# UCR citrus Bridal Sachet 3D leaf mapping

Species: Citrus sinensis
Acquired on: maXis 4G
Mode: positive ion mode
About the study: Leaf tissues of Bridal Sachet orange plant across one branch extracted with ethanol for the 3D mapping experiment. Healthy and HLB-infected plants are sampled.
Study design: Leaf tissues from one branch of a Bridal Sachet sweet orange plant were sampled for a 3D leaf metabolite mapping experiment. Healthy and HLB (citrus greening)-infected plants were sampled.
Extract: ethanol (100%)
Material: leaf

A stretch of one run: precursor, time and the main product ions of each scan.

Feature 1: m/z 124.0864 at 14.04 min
<pre>
[124.086, 100%]
[82.032, 2%]
</pre>

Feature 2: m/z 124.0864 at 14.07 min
<pre>
[124.086, 100%]
[83.071, 2%]
</pre>

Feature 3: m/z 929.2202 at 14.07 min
<pre>
[929.225, 100%]
[371.096, 18%]
[447.117, 14%]
[357.068, 14%]
[926.277, 13%]
[265.021, 12%]
[287.999, 12%]
[356.069, 11%]
[227.040, 11%]
[445.132, 11%]
[343.003, 10%]
[359.023, 9%]
[167.057, 9%]
[285.010, 8%]
[296.095, 8%]
[302.064, 7%]
[577.125, 7%]
[591.475, 7%]
</pre>

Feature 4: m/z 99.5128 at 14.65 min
<pre>
[97.010, 100%]
[88.005, 33%]
[89.004, 23%]
[78.998, 9%]
[83.996, 8%]
[94.056, 7%]
[98.008, 7%]
[74.937, 7%]
[76.934, 5%]
[79.996, 5%]
</pre>

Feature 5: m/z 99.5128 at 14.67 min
<pre>
[97.010, 100%]
[88.006, 35%]
[79.000, 21%]
[98.007, 14%]
[83.996, 8%]
[92.949, 6%]
</pre>

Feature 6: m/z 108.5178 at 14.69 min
<pre>
[98.013, 100%]
[87.005, 49%]
[106.012, 27%]
[96.011, 26%]
[88.025, 23%]
[85.051, 20%]
[86.004, 20%]
[100.013, 18%]
[95.033, 13%]
[99.926, 6%]
</pre>

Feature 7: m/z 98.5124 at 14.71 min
<pre>
[87.006, 100%]
[97.011, 75%]
[96.010, 69%]
[88.006, 23%]
[78.001, 13%]
[90.008, 8%]
[78.999, 6%]
</pre>

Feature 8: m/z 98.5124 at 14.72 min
<pre>
[96.010, 100%]
[87.005, 83%]
[88.004, 17%]
[78.002, 10%]
[82.997, 8%]
[89.947, 6%]
[88.031, 5%]
[95.014, 5%]
</pre>

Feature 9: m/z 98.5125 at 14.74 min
<pre>
[96.010, 100%]
[87.006, 66%]
[97.010, 16%]
[77.999, 16%]
[90.945, 6%]
[85.964, 4%]
[79.016, 4%]
</pre>

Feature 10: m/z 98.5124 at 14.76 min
<pre>
[87.005, 100%]
[96.011, 62%]
[97.010, 16%]
[78.001, 12%]
[88.007, 7%]
[90.946, 4%]
</pre>

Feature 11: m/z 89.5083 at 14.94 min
<pre>
[87.004, 100%]
[78.000, 15%]
[86.002, 5%]
</pre>

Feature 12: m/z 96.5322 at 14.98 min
<pre>
[87.005, 100%]
[90.948, 30%]
[89.940, 14%]
[78.000, 12%]
[86.008, 8%]
[89.998, 5%]
[89.958, 4%]
</pre>
